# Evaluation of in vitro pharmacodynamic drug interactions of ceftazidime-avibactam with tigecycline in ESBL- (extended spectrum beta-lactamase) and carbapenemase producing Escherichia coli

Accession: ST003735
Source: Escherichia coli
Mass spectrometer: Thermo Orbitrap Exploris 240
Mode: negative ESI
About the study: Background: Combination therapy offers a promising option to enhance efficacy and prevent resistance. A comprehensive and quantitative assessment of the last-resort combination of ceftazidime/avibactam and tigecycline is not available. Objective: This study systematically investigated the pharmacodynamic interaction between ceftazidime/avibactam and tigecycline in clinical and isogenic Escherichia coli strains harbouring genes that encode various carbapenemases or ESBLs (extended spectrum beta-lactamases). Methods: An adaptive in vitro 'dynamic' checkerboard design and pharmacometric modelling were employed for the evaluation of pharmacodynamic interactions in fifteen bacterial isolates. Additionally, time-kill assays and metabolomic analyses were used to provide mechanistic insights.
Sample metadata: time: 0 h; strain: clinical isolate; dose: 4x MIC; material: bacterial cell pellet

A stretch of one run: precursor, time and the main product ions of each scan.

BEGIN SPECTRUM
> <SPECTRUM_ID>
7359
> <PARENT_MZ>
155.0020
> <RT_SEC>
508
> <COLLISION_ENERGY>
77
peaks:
49.2500[1.000]
49.3985[0.784]
65.5462[0.769]
72.5009[0.685]
END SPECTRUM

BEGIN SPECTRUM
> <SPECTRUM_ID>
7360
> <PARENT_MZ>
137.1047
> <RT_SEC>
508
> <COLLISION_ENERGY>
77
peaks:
137.1047[1.000]
76.9702[0.071]
90.8947[0.067]
91.8768[0.055]
END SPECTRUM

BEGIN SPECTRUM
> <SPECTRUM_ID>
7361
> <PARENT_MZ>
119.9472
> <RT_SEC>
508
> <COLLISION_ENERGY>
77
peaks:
61.9886[1.000]
75.9554[0.095]
93.8903[0.094]
68.9573[0.088]
END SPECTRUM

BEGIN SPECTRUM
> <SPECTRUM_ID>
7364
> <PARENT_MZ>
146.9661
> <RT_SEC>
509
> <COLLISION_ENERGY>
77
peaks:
61.9885[1.000]
45.9936[0.042]
END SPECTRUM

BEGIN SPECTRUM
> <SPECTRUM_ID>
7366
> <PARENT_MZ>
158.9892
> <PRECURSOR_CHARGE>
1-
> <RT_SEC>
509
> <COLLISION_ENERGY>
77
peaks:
59.0139[1.000]
116.9290[0.199]
99.9259[0.160]
114.9204[0.125]
END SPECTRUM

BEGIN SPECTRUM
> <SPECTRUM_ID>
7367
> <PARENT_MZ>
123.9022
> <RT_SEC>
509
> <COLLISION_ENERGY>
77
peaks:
123.9022[1.000]
94.0299[0.068]
60.0514[0.054]
52.0150[0.048]
END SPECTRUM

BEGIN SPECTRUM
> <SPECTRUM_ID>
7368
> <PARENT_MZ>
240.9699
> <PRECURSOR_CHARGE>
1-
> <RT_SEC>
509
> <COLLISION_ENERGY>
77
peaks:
59.0138[1.000]
149.5384[0.175]
217.5615[0.167]
51.8695[0.167]
83.3373[0.157]
68.2541[0.146]
141.2886[0.144]
104.3883[0.144]
58.3321[0.141]
END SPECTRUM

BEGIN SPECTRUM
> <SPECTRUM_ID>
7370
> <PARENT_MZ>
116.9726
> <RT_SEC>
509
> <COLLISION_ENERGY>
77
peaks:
73.0296[1.000]
59.0141[0.161]
99.9262[0.154]
END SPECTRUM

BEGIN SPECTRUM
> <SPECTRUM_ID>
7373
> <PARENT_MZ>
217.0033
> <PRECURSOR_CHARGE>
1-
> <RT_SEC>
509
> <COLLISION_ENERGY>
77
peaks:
59.0139[1.000]
174.9927[0.334]
217.0034[0.088]
169.1149[0.033]
END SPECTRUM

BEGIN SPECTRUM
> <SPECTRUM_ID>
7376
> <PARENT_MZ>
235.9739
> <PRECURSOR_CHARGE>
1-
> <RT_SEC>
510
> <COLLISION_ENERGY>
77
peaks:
59.0139[1.000]
99.3504[0.114]
113.7740[0.111]
108.7775[0.110]
53.2771[0.105]
61.9352[0.102]
69.6186[0.096]
65.5163[0.090]
END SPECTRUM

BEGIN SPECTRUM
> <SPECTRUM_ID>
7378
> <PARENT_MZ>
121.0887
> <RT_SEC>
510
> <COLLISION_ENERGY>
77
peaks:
121.0888[1.000]
66.1500[0.096]
43.1164[0.080]
68.7578[0.080]
69.8743[0.078]
53.6536[0.078]
66.9862[0.074]
END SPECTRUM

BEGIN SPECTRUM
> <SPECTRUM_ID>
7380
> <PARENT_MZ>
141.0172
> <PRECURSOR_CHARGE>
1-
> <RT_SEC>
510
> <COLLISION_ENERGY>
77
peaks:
59.0139[1.000]
END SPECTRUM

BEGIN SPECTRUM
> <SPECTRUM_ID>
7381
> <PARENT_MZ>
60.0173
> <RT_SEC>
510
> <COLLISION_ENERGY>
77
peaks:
60.0173[1.000]
59.0141[0.005]
END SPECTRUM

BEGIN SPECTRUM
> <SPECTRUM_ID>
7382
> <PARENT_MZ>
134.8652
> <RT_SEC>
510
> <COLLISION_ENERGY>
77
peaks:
134.8656[1.000]
44.9159[0.017]
END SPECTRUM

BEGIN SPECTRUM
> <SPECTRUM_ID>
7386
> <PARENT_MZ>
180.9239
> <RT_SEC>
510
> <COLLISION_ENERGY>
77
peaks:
83.0251[1.000]
95.8602[0.161]
69.8806[0.158]
180.9240[0.154]
80.9894[0.151]
END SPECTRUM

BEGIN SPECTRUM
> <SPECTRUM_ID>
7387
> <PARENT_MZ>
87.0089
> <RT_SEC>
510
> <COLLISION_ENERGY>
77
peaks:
87.0089[1.000]
END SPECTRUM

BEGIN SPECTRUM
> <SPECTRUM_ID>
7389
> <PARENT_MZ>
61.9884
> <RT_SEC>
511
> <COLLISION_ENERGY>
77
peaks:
61.9885[1.000]
45.9935[0.061]
END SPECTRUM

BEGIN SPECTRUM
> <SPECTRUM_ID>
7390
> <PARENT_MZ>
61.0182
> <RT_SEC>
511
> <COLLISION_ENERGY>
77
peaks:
61.0182[1.000]
END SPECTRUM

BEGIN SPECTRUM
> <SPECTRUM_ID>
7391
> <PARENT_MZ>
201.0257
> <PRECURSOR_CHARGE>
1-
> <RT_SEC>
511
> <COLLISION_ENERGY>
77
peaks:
59.0139[1.000]
157.0357[0.062]
201.0261[0.056]
END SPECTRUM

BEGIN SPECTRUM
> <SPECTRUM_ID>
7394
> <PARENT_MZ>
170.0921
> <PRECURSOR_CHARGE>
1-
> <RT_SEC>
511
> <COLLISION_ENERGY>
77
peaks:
153.0658[1.000]
170.0917[0.425]
72.0092[0.354]
42.9147[0.281]
51.0223[0.246]
END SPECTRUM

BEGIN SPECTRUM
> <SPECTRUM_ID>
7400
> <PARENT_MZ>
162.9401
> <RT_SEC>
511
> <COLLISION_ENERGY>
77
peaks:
61.9884[1.000]
45.8297[0.114]
41.3631[0.099]
146.7732[0.098]
44.8152[0.089]
75.1618[0.087]
END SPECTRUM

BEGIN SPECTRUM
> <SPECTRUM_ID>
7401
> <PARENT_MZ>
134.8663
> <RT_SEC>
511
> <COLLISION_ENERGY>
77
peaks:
134.8657[1.000]
48.9698[0.018]
85.1045[0.017]
99.9350[0.015]
END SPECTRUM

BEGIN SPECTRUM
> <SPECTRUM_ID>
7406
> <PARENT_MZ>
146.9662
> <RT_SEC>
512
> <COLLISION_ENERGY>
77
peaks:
61.9885[1.000]
45.9936[0.037]
END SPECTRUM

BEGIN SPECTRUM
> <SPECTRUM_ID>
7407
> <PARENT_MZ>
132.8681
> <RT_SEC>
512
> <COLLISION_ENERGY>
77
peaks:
132.8681[1.000]
45.8636[0.018]
END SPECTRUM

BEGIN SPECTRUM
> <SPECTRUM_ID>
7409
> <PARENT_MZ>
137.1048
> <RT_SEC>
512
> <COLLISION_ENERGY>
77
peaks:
137.1048[1.000]
117.0652[0.069]
48.9303[0.066]
END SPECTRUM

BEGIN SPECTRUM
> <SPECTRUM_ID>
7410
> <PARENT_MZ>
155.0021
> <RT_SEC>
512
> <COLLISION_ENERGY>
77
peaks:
51.9132[1.000]
118.2470[0.964]
41.7431[0.953]
82.2723[0.886]
48.2749[0.856]
END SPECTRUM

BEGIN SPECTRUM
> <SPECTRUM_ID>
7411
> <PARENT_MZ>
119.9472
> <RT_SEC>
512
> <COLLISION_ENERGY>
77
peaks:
61.9885[1.000]
63.0326[0.069]
114.5056[0.068]
117.4289[0.068]
100.7291[0.065]
89.6020[0.065]
70.5517[0.062]
58.2071[0.062]
END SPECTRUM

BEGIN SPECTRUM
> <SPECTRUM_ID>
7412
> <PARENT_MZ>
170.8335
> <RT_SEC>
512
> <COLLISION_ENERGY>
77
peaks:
170.8340[1.000]
95.3750[0.297]
48.4598[0.261]
69.2119[0.260]
54.2311[0.259]
134.0423[0.231]
END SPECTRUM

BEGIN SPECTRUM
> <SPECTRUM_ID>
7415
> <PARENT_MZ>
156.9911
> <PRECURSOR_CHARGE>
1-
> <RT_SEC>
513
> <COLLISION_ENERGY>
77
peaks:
59.0139[1.000]
112.9229[0.022]
END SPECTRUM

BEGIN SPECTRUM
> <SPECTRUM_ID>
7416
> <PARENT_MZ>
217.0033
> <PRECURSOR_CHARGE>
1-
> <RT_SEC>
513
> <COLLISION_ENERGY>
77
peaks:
59.0139[1.000]
174.9927[0.299]
217.0027[0.080]
203.1780[0.032]
131.8475[0.029]
END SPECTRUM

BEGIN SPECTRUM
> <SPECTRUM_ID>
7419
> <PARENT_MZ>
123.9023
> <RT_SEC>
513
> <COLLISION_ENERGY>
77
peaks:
123.9023[1.000]
103.4525[0.054]
50.6115[0.051]
44.2123[0.047]
40.5274[0.047]
END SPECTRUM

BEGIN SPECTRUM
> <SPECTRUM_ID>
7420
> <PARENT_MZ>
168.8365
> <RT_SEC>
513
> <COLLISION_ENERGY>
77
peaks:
168.8362[1.000]
52.9475[0.379]
102.8830[0.365]
100.0601[0.364]
END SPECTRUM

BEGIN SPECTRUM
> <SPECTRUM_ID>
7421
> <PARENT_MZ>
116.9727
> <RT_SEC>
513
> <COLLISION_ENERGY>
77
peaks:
73.0296[1.000]
99.0084[0.134]
71.0507[0.122]
53.9720[0.117]
END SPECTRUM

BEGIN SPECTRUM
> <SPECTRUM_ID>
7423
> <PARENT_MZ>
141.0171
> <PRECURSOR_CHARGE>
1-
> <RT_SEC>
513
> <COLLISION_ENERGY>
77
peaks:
59.0139[1.000]
END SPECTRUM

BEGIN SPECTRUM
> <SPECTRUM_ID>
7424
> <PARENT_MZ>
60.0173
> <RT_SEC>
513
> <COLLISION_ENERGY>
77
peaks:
60.0173[1.000]
END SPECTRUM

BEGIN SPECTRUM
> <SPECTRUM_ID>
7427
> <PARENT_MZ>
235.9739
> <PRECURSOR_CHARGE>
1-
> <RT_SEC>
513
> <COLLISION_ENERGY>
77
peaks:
59.0140[1.000]
74.0995[0.110]
100.9253[0.104]
135.8357[0.102]
END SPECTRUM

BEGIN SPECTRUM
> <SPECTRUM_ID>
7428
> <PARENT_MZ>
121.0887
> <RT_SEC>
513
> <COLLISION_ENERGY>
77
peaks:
121.0888[1.000]
41.5251[0.102]
69.3344[0.100]
73.1921[0.096]
END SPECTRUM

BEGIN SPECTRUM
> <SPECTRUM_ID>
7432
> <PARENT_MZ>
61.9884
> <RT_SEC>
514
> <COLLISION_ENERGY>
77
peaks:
61.9885[1.000]
45.9935[0.068]
END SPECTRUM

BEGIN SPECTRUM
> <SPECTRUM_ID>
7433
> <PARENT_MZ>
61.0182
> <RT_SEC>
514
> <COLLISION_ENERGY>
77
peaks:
61.0182[1.000]
END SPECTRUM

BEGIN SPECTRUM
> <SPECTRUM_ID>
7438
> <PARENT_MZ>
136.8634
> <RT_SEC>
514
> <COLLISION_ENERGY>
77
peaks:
136.8629[1.000]
50.0571[0.056]
END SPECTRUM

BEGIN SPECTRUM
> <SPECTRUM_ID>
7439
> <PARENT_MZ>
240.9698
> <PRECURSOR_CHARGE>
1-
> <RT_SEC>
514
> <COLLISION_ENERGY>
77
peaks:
59.0138[1.000]
90.8114[0.224]
62.7533[0.217]
141.9722[0.207]
END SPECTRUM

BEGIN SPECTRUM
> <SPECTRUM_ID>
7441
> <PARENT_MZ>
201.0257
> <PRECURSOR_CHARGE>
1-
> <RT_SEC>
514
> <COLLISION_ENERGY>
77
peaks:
59.0139[1.000]
201.0258[0.088]
157.0359[0.072]
159.0145[0.020]
END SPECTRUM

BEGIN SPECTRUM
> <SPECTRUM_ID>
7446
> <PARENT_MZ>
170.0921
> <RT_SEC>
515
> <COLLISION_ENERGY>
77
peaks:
153.0658[1.000]
170.0925[0.716]
68.0111[0.399]
91.9774[0.355]
89.9879[0.330]
END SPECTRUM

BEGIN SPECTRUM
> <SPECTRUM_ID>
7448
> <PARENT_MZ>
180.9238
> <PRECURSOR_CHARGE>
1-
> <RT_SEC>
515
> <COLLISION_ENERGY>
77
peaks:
83.0252[1.000]
87.5881[0.416]
112.9230[0.415]
62.3972[0.382]
58.1136[0.345]
124.1600[0.342]
END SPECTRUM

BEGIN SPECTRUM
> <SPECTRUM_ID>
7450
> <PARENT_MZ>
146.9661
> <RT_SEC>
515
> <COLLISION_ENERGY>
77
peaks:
61.9884[1.000]
45.9935[0.037]
END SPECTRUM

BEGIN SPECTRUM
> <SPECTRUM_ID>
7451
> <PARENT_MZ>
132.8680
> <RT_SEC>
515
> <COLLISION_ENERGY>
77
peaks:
132.8681[1.000]
103.3515[0.019]
52.1618[0.018]
44.6715[0.018]
END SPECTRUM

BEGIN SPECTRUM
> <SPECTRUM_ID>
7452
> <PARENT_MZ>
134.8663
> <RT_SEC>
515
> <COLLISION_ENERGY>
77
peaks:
134.8656[1.000]
99.9262[0.025]
121.3734[0.018]
86.2152[0.018]
55.3234[0.017]
END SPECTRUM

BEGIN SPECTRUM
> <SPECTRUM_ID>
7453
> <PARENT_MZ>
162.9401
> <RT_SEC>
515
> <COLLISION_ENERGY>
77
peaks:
61.9884[1.000]
45.9934[0.171]
113.9590[0.156]
66.0730[0.126]
END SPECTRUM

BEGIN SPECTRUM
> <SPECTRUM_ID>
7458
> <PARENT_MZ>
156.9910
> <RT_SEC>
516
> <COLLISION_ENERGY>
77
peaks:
59.0139[1.000]
END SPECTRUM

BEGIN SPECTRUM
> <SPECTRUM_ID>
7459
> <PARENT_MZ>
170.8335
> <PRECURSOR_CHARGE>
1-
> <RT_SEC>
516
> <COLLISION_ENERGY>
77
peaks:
170.8336[1.000]
82.6816[0.070]
77.1957[0.069]
68.4474[0.066]
73.8389[0.065]
57.4132[0.064]
END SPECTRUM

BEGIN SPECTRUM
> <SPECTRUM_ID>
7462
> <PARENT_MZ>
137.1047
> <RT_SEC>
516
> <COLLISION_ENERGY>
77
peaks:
137.1047[1.000]
93.0346[0.080]
74.9232[0.079]
62.9484[0.076]
END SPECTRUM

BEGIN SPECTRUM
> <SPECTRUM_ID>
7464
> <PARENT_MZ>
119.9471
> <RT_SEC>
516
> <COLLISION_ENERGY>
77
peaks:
61.9884[1.000]
78.1706[0.079]
111.8063[0.076]
END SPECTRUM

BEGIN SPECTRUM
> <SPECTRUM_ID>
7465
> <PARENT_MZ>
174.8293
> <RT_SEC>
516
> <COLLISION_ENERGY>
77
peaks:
174.8293[1.000]
105.8021[0.328]
46.7141[0.288]
135.5702[0.274]
91.5102[0.272]
43.9160[0.264]
95.1633[0.260]
END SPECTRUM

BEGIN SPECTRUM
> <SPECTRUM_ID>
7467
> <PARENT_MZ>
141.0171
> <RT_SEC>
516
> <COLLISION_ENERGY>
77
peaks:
59.0139[1.000]
END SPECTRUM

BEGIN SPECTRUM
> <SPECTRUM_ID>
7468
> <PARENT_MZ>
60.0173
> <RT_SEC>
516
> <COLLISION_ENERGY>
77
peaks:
60.0173[1.000]
END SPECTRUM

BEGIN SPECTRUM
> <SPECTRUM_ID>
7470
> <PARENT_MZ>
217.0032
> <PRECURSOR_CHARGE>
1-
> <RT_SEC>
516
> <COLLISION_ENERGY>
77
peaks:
59.0139[1.000]
174.9926[0.267]
217.0036[0.122]
204.2156[0.034]
118.8935[0.032]
END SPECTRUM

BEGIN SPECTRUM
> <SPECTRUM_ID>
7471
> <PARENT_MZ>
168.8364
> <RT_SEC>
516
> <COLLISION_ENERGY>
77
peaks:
168.8366[1.000]
145.1607[0.111]
65.1981[0.095]
48.5269[0.094]
95.6237[0.090]
137.7886[0.089]
47.2029[0.088]
END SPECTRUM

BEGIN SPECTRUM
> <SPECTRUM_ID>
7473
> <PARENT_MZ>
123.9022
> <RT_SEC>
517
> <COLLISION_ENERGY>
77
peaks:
123.9023[1.000]
120.0825[0.048]
86.9558[0.043]
93.0903[0.043]
END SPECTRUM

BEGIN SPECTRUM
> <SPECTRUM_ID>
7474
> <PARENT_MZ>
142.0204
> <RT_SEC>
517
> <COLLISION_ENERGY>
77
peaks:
59.0138[1.000]
60.0174[0.730]
79.9527[0.183]
53.9125[0.174]
116.1053[0.167]
134.8395[0.158]
END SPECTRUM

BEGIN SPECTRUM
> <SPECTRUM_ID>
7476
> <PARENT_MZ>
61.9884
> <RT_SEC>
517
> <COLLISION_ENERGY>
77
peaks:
61.9885[1.000]
45.9935[0.062]
END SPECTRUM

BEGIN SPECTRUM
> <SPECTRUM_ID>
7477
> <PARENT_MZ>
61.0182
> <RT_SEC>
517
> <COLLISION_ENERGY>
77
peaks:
61.0182[1.000]
END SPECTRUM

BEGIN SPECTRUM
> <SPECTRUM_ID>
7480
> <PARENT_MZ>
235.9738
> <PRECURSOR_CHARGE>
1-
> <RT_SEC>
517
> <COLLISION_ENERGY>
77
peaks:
59.0139[1.000]
64.9725[0.123]
115.6698[0.121]
53.6500[0.110]
69.9572[0.106]
53.3946[0.101]
198.2637[0.100]
END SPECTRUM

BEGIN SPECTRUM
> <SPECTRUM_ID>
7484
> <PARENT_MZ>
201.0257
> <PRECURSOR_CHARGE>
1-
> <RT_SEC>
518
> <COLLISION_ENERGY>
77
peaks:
59.0140[1.000]
201.0259[0.079]
157.0359[0.058]
END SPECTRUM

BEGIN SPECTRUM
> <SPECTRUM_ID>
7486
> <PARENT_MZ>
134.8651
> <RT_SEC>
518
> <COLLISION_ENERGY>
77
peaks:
134.8656[1.000]
99.9264[0.023]
62.9922[0.011]
END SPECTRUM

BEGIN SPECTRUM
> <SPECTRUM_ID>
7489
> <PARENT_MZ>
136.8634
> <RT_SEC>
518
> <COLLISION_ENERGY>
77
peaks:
136.8631[1.000]
93.0351[0.044]
END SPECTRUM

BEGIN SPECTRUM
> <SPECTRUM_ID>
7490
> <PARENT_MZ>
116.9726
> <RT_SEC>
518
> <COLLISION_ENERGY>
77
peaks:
73.0297[1.000]
99.9264[0.155]
END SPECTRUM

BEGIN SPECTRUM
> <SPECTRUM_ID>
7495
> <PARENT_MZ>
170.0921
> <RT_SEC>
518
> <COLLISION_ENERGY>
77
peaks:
153.0659[1.000]
170.0928[0.648]
72.0095[0.432]
134.8652[0.408]
77.9140[0.315]
155.1882[0.305]
END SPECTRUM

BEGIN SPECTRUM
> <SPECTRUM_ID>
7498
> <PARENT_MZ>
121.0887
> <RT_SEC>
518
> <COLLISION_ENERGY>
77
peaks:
121.0886[1.000]
53.3543[0.087]
111.1701[0.086]
49.4276[0.084]
54.8541[0.082]
48.1096[0.081]
END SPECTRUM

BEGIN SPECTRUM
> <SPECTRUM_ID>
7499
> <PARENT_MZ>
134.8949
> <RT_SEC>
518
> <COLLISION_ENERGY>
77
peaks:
134.8945[1.000]
99.9258[0.146]
92.0264[0.076]
END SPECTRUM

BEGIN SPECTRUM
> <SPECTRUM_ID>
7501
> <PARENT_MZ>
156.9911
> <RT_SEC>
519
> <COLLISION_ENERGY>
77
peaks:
59.0139[1.000]
END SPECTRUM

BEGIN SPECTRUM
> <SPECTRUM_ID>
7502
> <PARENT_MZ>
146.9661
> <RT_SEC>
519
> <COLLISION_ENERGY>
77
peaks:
61.9884[1.000]
45.9936[0.037]
END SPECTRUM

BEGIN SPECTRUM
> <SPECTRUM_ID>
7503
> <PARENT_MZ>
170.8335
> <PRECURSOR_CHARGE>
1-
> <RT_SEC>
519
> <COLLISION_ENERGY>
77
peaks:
170.8336[1.000]
77.6504[0.054]
123.7856[0.053]
136.2294[0.052]
43.0750[0.050]
END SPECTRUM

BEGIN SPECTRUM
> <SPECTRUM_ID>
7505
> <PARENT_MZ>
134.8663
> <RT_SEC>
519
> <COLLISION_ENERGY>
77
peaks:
134.8656[1.000]
99.9260[0.030]
118.8971[0.013]
END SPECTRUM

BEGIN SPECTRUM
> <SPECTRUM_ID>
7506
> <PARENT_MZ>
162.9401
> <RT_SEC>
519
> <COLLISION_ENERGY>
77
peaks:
61.9885[1.000]
152.3395[0.142]
49.5238[0.137]
95.2425[0.128]
41.5641[0.114]
END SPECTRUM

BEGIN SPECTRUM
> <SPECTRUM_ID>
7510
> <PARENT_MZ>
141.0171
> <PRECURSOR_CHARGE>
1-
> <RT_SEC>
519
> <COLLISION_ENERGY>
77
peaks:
59.0140[1.000]
END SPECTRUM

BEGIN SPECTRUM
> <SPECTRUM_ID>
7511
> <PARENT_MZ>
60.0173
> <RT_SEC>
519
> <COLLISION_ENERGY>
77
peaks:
60.0173[1.000]
END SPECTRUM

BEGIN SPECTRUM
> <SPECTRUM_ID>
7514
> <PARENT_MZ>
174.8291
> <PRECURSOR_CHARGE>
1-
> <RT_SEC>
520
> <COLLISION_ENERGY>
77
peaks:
174.8286[1.000]
59.0139[0.248]
155.1599[0.190]
78.9282[0.178]
END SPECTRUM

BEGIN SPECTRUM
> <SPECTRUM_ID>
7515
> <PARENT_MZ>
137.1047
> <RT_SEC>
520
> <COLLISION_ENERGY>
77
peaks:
137.1049[1.000]
99.9264[0.122]
79.9769[0.088]
END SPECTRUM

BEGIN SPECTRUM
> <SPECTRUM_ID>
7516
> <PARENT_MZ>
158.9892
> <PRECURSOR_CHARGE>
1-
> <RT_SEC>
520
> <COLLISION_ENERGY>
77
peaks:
59.0139[1.000]
116.9289[0.562]
99.9265[0.482]
135.8605[0.198]
END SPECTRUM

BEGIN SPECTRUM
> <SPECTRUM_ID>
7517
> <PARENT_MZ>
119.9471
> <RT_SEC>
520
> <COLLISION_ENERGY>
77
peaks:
61.9886[1.000]
46.1586[0.069]
95.3276[0.068]
END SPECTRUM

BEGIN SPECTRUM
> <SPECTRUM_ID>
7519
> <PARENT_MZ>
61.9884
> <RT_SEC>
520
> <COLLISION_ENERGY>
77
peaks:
61.9885[1.000]
45.9936[0.062]
END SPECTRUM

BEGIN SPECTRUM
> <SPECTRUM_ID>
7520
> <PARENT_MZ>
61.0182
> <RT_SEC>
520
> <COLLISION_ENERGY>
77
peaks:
61.0182[1.000]
53.9243[0.006]
END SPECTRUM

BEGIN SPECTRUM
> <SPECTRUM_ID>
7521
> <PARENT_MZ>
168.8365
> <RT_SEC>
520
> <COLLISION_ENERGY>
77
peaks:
168.8365[1.000]
137.8999[0.105]
137.0713[0.092]
54.0163[0.086]
END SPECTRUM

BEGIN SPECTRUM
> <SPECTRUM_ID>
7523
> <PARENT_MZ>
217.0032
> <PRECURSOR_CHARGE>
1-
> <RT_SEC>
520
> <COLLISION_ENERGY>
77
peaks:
59.0140[1.000]
174.9931[0.288]
217.0040[0.079]
58.1522[0.032]
125.7566[0.032]
101.8410[0.031]
136.7023[0.029]
55.3144[0.027]
END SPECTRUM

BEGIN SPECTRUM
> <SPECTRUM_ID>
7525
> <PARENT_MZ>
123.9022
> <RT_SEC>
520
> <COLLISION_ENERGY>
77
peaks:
123.9023[1.000]
50.5833[0.051]
104.7029[0.046]
67.8004[0.043]
61.5096[0.042]
END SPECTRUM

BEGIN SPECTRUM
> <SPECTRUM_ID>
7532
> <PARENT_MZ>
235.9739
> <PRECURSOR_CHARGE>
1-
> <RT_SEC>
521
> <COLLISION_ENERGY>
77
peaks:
59.0139[1.000]
163.5145[0.137]
73.7081[0.127]
50.6473[0.120]
54.0799[0.120]
END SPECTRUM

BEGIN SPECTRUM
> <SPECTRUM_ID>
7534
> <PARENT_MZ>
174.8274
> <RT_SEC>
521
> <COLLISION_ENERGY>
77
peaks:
174.8284[1.000]
87.0787[0.124]
67.3642[0.122]
44.6697[0.117]
97.7926[0.115]
END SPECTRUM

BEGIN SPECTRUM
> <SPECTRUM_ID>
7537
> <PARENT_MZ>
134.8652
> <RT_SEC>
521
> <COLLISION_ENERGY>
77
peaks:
134.8656[1.000]
99.9262[0.033]
93.1174[0.012]
67.0632[0.011]
END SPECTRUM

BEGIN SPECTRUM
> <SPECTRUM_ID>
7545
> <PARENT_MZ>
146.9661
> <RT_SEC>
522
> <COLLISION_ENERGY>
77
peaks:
61.9885[1.000]
45.9934[0.033]
END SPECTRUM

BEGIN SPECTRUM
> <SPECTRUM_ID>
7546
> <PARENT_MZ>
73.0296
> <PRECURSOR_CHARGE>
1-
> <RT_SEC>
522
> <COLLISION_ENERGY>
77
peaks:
73.0296[1.000]
END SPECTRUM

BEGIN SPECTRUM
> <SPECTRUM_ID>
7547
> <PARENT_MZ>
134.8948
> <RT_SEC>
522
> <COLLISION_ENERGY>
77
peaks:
134.8948[1.000]
99.9262[0.089]
65.0151[0.033]
END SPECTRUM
